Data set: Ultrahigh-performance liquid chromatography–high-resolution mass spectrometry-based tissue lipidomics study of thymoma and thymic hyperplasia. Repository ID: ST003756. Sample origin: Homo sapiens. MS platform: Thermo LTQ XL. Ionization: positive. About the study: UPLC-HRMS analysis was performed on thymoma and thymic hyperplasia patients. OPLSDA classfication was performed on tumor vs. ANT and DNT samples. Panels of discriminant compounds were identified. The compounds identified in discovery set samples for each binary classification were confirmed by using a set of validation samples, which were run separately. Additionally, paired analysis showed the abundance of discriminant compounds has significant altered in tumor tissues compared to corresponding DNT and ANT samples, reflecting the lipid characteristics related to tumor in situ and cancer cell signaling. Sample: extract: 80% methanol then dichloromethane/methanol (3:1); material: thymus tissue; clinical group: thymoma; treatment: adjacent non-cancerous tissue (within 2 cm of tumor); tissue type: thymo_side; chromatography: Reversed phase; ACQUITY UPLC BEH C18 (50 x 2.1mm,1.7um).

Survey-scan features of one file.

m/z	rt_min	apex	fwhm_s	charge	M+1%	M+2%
802.689	15.93	8.3e3	17	-	-	-
897.749	15.93	6.2e3	14	1	59	-
861.871	15.93	5.9e3	6	1	59	-
743.614	15.93	5.9e3	13	1	40	-
913.744	15.93	5.4e3	11	1	67	-
871.733	15.93	4.8e3	13	-	-	-
1054.292	15.93	4.3e3	8	-	-	-
883.777	15.93	3.3e3	11	-	-	-
104.092	15.93	3.2e3	6	-	-	-
946.840	15.95	2.4e4	21	-	-	-
988.851	15.95	1.5e4	11	1	70	25
630.616	15.95	8.3e3	20	1	46	-
294.981	15.95	5.4e3	52	-	-	-
795.644	15.95	5.1e3	9	-	-	-
636.663	15.95	5.1e3	7	-	-	-
696.647	15.95	4.3e3	15	-	-	-
842.703	15.95	3.9e3	13	-	-	-
930.807	15.95	3.7e3	19	-	-	-
742.682	15.95	3.4e3	9	-	-	-
139.050	15.95	3.1e3	45	-	-	-
161.071	15.95	2.9e3	5	-	-	-
939.758	15.97	1.1e4	8	1	72	-
325.219	15.97	8.8e3	44	-	-	-
102.126	15.97	8.1e3	14	-	-	-
757.631	15.97	5.1e3	27	-	-	-
769.629	15.97	4.6e3	7	1	54	-
874.723	15.97	4.4e3	7	1	72	-
991.868	15.97	4.3e3	12	-	-	-
794.790	15.97	3.5e3	8	-	-	-
861.733	15.97	3.2e3	9	-	-	-
103.869	15.98	9.4e3	8	-	-	-
106.983	15.98	8.1e3	6	-	-	-
955.732	15.98	5.8e3	9	1	57	-
867.782	16.00	4.9e3	21	-	-	-
868.718	16.00	4.0e3	10	-	-	-
280.263	16.00	2.9e3	34	-	-	-
925.308	16.02	5.9e3	8	-	-	-
604.600	16.02	4.3e3	21	-	-	-
250.971	16.02	3.7e3	62	-	-	-
837.634	16.02	3.7e3	5	-	-	-
